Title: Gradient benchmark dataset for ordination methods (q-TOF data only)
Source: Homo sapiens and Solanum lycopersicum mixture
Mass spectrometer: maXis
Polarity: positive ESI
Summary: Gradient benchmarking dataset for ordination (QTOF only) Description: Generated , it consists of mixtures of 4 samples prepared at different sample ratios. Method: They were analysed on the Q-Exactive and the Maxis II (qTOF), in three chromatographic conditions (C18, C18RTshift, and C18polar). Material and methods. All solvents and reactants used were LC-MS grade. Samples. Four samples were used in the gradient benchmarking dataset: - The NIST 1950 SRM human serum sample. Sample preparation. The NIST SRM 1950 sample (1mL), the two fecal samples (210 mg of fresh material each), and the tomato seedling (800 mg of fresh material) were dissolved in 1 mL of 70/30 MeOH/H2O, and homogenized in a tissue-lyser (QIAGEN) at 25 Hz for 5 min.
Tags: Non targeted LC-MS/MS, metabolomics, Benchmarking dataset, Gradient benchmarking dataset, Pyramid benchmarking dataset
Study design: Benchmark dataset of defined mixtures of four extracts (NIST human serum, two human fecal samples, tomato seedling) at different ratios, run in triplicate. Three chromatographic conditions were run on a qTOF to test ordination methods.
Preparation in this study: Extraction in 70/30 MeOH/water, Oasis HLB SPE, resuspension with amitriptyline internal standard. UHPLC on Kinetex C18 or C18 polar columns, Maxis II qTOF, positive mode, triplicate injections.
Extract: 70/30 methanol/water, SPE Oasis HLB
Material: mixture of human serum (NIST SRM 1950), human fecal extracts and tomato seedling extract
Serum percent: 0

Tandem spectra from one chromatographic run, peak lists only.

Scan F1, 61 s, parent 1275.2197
**Vs >50%** 519.023,658.006
**S 20-50%** 520.024,659.006,665.081
**M 5-20%** 303.053,363.037,416.985,440.993,503.029,517.023,518.017,521.020,633.139,660.005,666.084
**W <5%** 428.992,430.994,518.958,634.151,661.019,667.096

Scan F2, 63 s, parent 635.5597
**Vs >50%** 331.098,633.144
**S 20-50%** 303.046,622.028
**M 5-20%** 185.012,185.040,201.006,203.030,304.044,324.026,325.037,332.103,333.112,340.993,377.014,378.022,395.032,401.016,503.051,623.022
**W <5%** 355.195,487.104

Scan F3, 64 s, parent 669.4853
**Vs >50%** 622.027
**S 20-50%** 540.003,602.024,623.042
**M 5-20%** 137.057,363.067,454.994,504.885,558.019

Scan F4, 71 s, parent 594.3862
**Vs >50%** 255.210,576.390
**S 20-50%** 435.273,577.389
**M 5-20%** 93.069,112.076,149.097,161.129,163.066,173.132,201.163,256.210,287.050,336.136,395.031,436.278,547.360,574.373,578.380
**W <5%** 145.100,519.332

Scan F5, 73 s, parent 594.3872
**Vs >50%** 255.210,576.390
**S 20-50%** 435.274,577.392
**M 5-20%** 149.096,161.131,256.216,273.219,436.273,578.397
**W <5%** 105.071,121.101,133.095,147.120,159.116,162.132,173.132,257.219,335.170,547.353,548.364,574.361

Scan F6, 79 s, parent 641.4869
**Vs >50%** 602.022
**S 20-50%** 582.019,603.022
**M 5-20%** 371.969,394.979,455.983,517.991,540.001,562.007,583.027,601.949,617.953,622.011,623.042,639.977
**W <5%** 168.002,264.974,538.011,581.945,619.964

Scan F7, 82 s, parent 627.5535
**Vs >50%** 624.032
**S 20-50%** 361.024,622.029,625.036
**M 5-20%** 158.997,247.931,287.052,379.035,393.960,414.970,415.968,457.983,459.979,477.989,481.007,540.018,542.016,561.018,623.028,623.075,623.958,624.968

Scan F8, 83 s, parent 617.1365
**Vs >50%** 331.099,540.009
**S 20-50%** 287.050,308.025,309.034,335.166,393.963,477.985,558.013
**M 5-20%** 147.074,256.070,289.062,310.041,322.204,331.957,332.115,333.095,351.965,415.970,455.988,471.087,475.989

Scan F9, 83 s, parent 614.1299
**Vs >50%** 287.054,331.099
**S 20-50%** 303.047,361.020
**M 5-20%** 159.000,177.003,201.010,203.018,218.978,219.021,237.023,253.030,288.051,289.057,308.029,324.994,331.059,379.035,380.030,403.041,471.074,487.054

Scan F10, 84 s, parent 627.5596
**Vs >50%** 622.029,624.033,625.033
**S 20-50%** 287.055,361.025,379.033,542.010,623.036
**M 5-20%** 129.055,158.991,317.049,343.010,362.024,378.991,469.044,477.994,479.004,487.049,540.002,541.021,560.017,615.090

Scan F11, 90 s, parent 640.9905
**Vs >50%** 602.024
**M 5-20%** 371.975,455.990,520.003,540.001,562.006,582.007,603.026,622.035,637.970
**W <5%** 248.986,337.230,339.217,391.037,393.979,476.968,517.994,521.992,535.971,538.030,563.009,604.037

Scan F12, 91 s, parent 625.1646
**Vs >50%** 622.029
**S 20-50%** 623.031
**M 5-20%** 477.989,540.006,558.017
**W <5%** 245.937,269.937,287.946,289.943,290.928,317.067,331.953,351.961,393.971,413.977,415.973,455.988,457.983,475.994,478.989,541.010,559.022

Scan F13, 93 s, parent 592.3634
**Vs >50%** 574.374,576.387
**S 20-50%** 287.054,575.373
**M 5-20%** 85.030,112.075,126.130,216.186,251.176,253.197,255.212,335.171,337.183,355.186,577.394
**W <5%** 149.095,159.006,576.272

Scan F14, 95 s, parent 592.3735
**Vs >50%** 574.375,576.388
**S 20-50%** 575.378,577.390
**M 5-20%** 112.075,159.120,161.131,253.190,255.209,271.212,287.053,435.275,574.309
**W <5%** 143.081,148.122,149.093,162.131,251.176,257.225,285.174,434.260,578.398

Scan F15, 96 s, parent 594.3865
**Vs >50%** 576.387
**S 20-50%** 574.373,577.392
**M 5-20%** 112.073,253.195,255.212,575.375,578.390
**W <5%** 124.108,145.051,147.114,157.100,159.115,161.130,251.182,256.213,271.202,287.057,433.263,435.280,579.399,592.377

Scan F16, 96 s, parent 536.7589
**Vs >50%** 527.764,528.267
**S 20-50%** 112.073,414.338,528.770
**M 5-20%** 124.109,145.051,147.114,161.134,253.193,415.337,456.197,479.137,526.759,529.262
**W <5%** 95.084,109.101,142.124,149.094,159.116,329.083,457.214

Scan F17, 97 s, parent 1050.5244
**Vs >50%** 1032.538,1033.541
**M 5-20%** 394.313,1030.515,1031.525,1034.546,1048.529
**W <5%** 112.069,145.051,253.196,273.220,295.100,325.115,395.307,396.327,412.316,430.339,576.391,622.023,1033.453,1035.508,1035.559

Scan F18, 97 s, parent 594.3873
**Vs >50%** 576.389
**S 20-50%** 577.392
**M 5-20%** 112.074,574.373,578.394
**W <5%** 124.110,161.132,253.196,255.210,575.375

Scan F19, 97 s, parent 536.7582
**Vs >50%** 527.763
**S 20-50%** 528.265
**M 5-20%** 112.074,414.336,528.767
**W <5%** 84.080,113.079,121.099,124.110,127.037,145.049,157.100,161.133,255.214,415.335,456.201,457.204,461.742,479.136,527.259,528.192,529.271

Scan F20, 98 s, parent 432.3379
**Vs >50%** 414.336
**S 20-50%** 415.340
**M 5-20%** 112.074,255.210,273.220
**W <5%** 84.081,107.084,113.080,124.110,147.115,161.131,253.196,271.202,274.229,396.325,412.318,413.330,414.245,416.345

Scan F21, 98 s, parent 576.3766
**Vs >50%** 112.074,414.337
**S 20-50%** 255.210,379.034,415.338
**M 5-20%** 91.036,100.110,107.081,124.112,140.109,198.967,215.182,276.997,312.996,319.193,321.205,337.200,339.227,396.332,396.679,412.334,414.206

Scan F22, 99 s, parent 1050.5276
**Vs >50%** 1032.537,1033.538
**M 5-20%** 1034.539
**W <5%** 127.038,145.047,163.062,253.196,255.207,295.101,412.324,430.334,576.402,592.388,622.031,1030.512,1031.511,1032.317,1035.545,1048.539,1050.533

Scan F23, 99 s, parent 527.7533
**Vs >50%** 414.338
**S 20-50%** 145.048,415.340
**M 5-20%** 81.033,85.029,91.038,97.027,112.073,113.080,115.037,127.034,133.049,157.101,159.116,163.053,256.081,416.342

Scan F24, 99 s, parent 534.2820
**Vs >50%** 112.074,414.335,527.764,528.262
**M 5-20%** 115.038,124.109,127.037,145.050,161.132,415.342,416.344,479.131,528.767
**W <5%** 131.087,133.048,147.112,157.100,223.061,253.195,255.202,295.099,457.199

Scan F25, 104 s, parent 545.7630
**Vs >50%** 161.131,255.212,414.337,457.205,457.706,527.764
**S 20-50%** 145.047,273.220,458.203,528.264
**M 5-20%** 115.037,121.099,127.037,145.102,147.119,149.097,173.131,199.146,256.213,432.349,435.270,528.770

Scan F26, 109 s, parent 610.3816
**Vs >50%** 592.385
**S 20-50%** 255.212,463.087,593.388
**M 5-20%** 153.007,161.137,182.114,201.056,245.052,256.213,289.034,303.048,319.042,340.228,409.064,435.274,464.082,545.340,576.391,592.300,594.389,610.384

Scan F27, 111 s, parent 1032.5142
**Vs >50%** 495.985,583.426

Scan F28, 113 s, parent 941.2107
**Vs >50%** 639.189
**M 5-20%** 177.054,291.086,303.050,331.101,539.080,631.692,640.190

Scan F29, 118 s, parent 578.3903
**Vs >50%** 255.209,576.390
**S 20-50%** 145.100,256.211,337.200,339.225,560.390
**M 5-20%** 117.030,149.136,163.059,200.072,202.150,223.023,280.102,319.191,397.104,561.383,576.342

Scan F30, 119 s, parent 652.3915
**Vs >50%** 592.384
**S 20-50%** 255.210,545.348,574.373,593.387
**M 5-20%** 161.093,161.132,178.122,256.217,435.272,436.276,546.348,575.381,594.392,634.394,635.396
**W <5%** 121.064,165.089,179.106,196.131,273.219,636.404

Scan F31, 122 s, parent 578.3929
**Vs >50%** 255.210,560.394
**S 20-50%** 161.131,256.213,435.274,561.395
**M 5-20%** 114.090,126.126,145.100,147.116,159.116,273.219,562.401,576.385
**W <5%** 107.083,124.112,127.039,133.099,135.114,162.134,173.132,436.277

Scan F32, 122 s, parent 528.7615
**Vs >50%** 161.131,416.352,457.206,519.767
**S 20-50%** 145.049,255.209,417.357,457.705,520.269
**M 5-20%** 97.027,114.091,115.039,126.127,127.036,133.100,147.117,256.213,273.221,458.206,462.749,479.134,520.762

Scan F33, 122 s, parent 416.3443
**Vs >50%** 161.131,255.212,273.221,398.343
**S 20-50%** 399.347
**M 5-20%** 114.088,123.116,124.109,126.127,145.101,147.120,159.115,162.134,185.134,256.214,274.223,414.329
**W <5%** 121.102,175.146,199.150,215.181,227.188

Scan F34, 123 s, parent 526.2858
**Vs >50%** 161.131,255.209,416.351
**S 20-50%** 145.048,273.224,457.205,479.142,519.764,520.263
**M 5-20%** 85.026,97.027,114.089,124.115,126.127,127.042,133.050,145.102,147.118,162.130,256.208,329.088,417.352

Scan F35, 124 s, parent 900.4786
**Vs >50%** 177.050,255.209,287.051,303.050,396.329,414.332
**S 20-50%** 85.028,97.027,127.039,145.049,163.059,256.213,273.215,281.143,334.149,415.340,595.124,622.031
**M 5-20%** 161.128,213.060,272.090,594.161

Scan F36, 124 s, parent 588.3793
**Vs >50%** 588.388
**S 20-50%** 570.377
**M 5-20%** 136.111,137.118,253.197,558.019,568.360,586.371
**W <5%** 133.101,140.109,145.100,158.100,159.114,255.215,335.168,455.992,557.960,559.027,569.354,571.365,572.370,586.042

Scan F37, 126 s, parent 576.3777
**Vs >50%** 255.210
**S 20-50%** 161.132,256.215,435.273
**M 5-20%** 142.122,145.100,147.116,159.115,173.130,273.222,396.325,414.335,415.336,436.275
**W <5%** 107.083,112.112,121.100,133.100,140.108,145.047,162.133,397.331

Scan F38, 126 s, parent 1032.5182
**Vs >50%** 255.211,414.335
**S 20-50%** 145.050,163.059,273.222,396.329,415.339,576.391,1028.516,1029.513
**M 5-20%** 127.041,133.047,142.122,256.214,325.115,397.331,435.278,1030.514

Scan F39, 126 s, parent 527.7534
**Vs >50%** 161.133,255.209,457.205
**S 20-50%** 142.122,414.334,457.706
**M 5-20%** 115.038,121.100,124.108,127.039,141.113,145.050,147.113,159.116,187.145,199.152,415.344,416.351,435.274,479.131,525.744,526.244

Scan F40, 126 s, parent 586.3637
**Vs >50%** 136.111,568.364,586.372
**S 20-50%** 134.095,157.102,253.193,558.021,569.365
**M 5-20%** 109.101,121.096,135.100,137.113,145.103,159.120,209.072,263.161,271.206,388.305,413.979,414.327,475.987,570.377

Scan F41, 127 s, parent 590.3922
**Vs >50%** 140.106,255.211,572.397
**S 20-50%** 109.099,161.128,253.193,435.270,569.364,570.375,573.404
**M 5-20%** 107.084,137.112,138.130,141.111,145.100,147.117,197.133,256.210,436.278,574.377,587.372,588.387

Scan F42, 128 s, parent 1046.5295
**Vs >50%** 140.108,604.078,1043.521,1044.540
**S 20-50%** 145.050,253.198,256.214,271.197,273.212,303.042,325.107,435.274,603.074,1032.570,1042.522
**M 5-20%** 141.103,163.062,241.071,255.199,410.319,669.565,1028.534

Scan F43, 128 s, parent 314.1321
**Vs >50%** 121.063,145.027,177.054
**S 20-50%** 117.030
**M 5-20%** 89.037,91.053,93.066,103.052,122.067,146.031,149.059,178.056
**W <5%** 105.034,134.035,147.042,150.062,163.038,164.074,179.060,194.079,212.928,220.098

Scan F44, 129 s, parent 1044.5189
**Vs >50%** 136.112,140.106,145.048,603.073,1026.526,1027.529
**S 20-50%** 255.208,259.081,295.099,303.050,390.311,394.311,412.323,435.270,604.104,1028.528,1030.517,1042.513
**M 5-20%** 325.116,412.296,417.254,604.076

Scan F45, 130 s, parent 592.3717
**Vs >50%** 140.106,255.210
**S 20-50%** 161.130,256.213,435.273,574.376
**M 5-20%** 145.101,147.116,159.116,164.106,253.195,273.220,436.277,571.375,572.388,575.376,589.388,590.403
**W <5%** 136.112,157.101,173.131,546.386

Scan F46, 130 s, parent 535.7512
**Vs >50%** 140.105
**S 20-50%** 134.094,136.112,161.131,255.208,457.207,479.139,526.762
**M 5-20%** 85.028,135.102,141.106,147.115,157.099,164.107,175.081,273.214,347.092,412.317,457.255,457.708,512.757,533.767

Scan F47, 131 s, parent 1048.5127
**Vs >50%** 140.106,273.220
**S 20-50%** 163.061,255.213,412.322,435.280,1030.518,1045.542
**M 5-20%** 115.038,127.037,133.048,141.107,145.048,256.211,259.085,295.102,325.116,413.309,592.380,1031.524,1044.539,1046.539

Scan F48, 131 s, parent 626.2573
**Vs >50%** 623.032
**S 20-50%** 624.033
**M 5-20%** 541.005,622.032
**W <5%** 289.943,290.935,331.958,393.971,394.972,414.981,415.970,416.972,456.992,457.990,476.994,477.992,478.993,479.992,540.005,542.005,559.020,560.019

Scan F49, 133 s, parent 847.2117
**Vs >50%** 303.051
**M 5-20%** 97.027,105.031,304.053
**W <5%** 121.041,129.055,131.049,163.042,181.052,225.078,237.064,284.129,302.971,365.129,465.104

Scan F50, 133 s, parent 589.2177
**Vs >50%** 306.110
**S 20-50%** 140.106,255.209,435.276,574.373
**M 5-20%** 127.040,145.101,161.130,253.192,255.179,273.220,307.113
**W <5%** 121.094,147.040,147.111,149.097,157.100,269.234,284.130,558.012,572.356,575.367

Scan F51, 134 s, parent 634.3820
**Vs >50%** 574.372
**S 20-50%** 149.096,253.195,433.256,545.348,575.373
**M 5-20%** 131.086,145.104,147.114,157.095,163.111,166.121,254.199,271.205,284.129,351.138,434.265,546.355,556.372,574.307,576.379,616.380

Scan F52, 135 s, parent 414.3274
**Vs >50%** 253.194,271.206,396.323
**S 20-50%** 133.096,147.116,157.101,254.198,397.327
**M 5-20%** 109.098,114.090,121.099,126.128,143.087,145.098,159.116,161.132,171.117,173.133,175.112,185.131,197.130,272.211

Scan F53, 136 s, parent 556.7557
**Vs >50%** 526.755,527.257
**S 20-50%** 456.198,527.756
**M 5-20%** 131.084,145.048,149.095,157.100,159.115,163.111,253.195,271.206,412.320,456.698,457.202,472.344,512.242,517.751,518.247,518.749,528.260
**W <5%** 147.114

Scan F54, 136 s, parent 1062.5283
**Vs >50%** 414.337,1032.524
**S 20-50%** 145.058,147.115,396.327,1030.510,1033.515
**M 5-20%** 85.029,235.104,271.207,325.117,415.333,576.395,1031.516,1034.583

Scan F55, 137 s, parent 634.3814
**Vs >50%** 253.195,574.373
**S 20-50%** 271.205,575.376
**M 5-20%** 131.085,147.115,149.095,157.100,163.111,254.197,255.209,433.257,545.346,546.349,556.362,576.386,577.389,616.385
**W <5%** 145.048,272.210,557.359,617.385

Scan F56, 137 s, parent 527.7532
**Vs >50%** 414.336,456.197,518.758,519.258
**S 20-50%** 157.100,253.195,415.339,456.700,461.742,519.758
**M 5-20%** 97.027,115.037,124.110,126.126,127.037,145.049,147.116,254.198,396.325,446.737,462.244,479.137

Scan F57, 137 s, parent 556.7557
**Vs >50%** 253.196,363.060,414.336,526.754
**S 20-50%** 149.094,163.111,201.004,219.016,237.029,316.673,325.684,345.052,388.699,396.325,415.336,456.198,469.722,527.259,527.761,528.262,535.744
**M 5-20%** 470.230

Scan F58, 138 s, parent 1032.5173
**Vs >50%** 396.325,414.336
**S 20-50%** 253.194,415.339,576.389
**M 5-20%** 115.038,127.038,145.048,163.059,271.205,295.102,325.113,397.328,577.391,870.483,900.496,1014.532
**W <5%** 133.048

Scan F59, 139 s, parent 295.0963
**Vs >50%** 85.027,97.027,115.036
**S 20-50%** 127.036
**M 5-20%** 97.002,98.030,103.038,109.026,116.039,133.051,145.051
**W <5%** 81.029,97.065,121.067,137.057,166.069,193.033,215.033,293.142

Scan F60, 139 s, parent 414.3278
**Vs >50%** 253.194,271.205,396.326
**S 20-50%** 147.115,157.100,159.115,161.132,254.198,255.210,273.221,397.327,398.340
**M 5-20%** 107.084,114.090,121.099,124.112,126.126,133.100,145.100,175.110,197.133,272.208

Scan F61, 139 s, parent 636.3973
**Vs >50%** 576.388
**S 20-50%** 255.210,435.273,577.392
**M 5-20%** 149.095,161.131,256.214,273.221,436.277,547.362,548.365,558.379,578.395,618.399
**W <5%** 131.084,147.116,162.130,163.111,180.138,519.331,559.373,619.402

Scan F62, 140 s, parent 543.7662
**Vs >50%** 255.211,414.336,474.357
**S 20-50%** 145.048,161.131,273.220,415.340,416.350,435.274
**M 5-20%** 85.026,97.027,115.039,127.038,147.115,149.095,163.059,163.109,385.308,417.355,475.361,534.772,535.272

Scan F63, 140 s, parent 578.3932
**Vs >50%** 255.210,560.394
**S 20-50%** 161.132,435.273,561.396
**M 5-20%** 114.090,126.126,145.100,147.116,159.116,173.132,256.214,273.221,436.277,562.399,576.389
**W <5%** 124.111,133.100,145.048,162.135,253.195,398.342
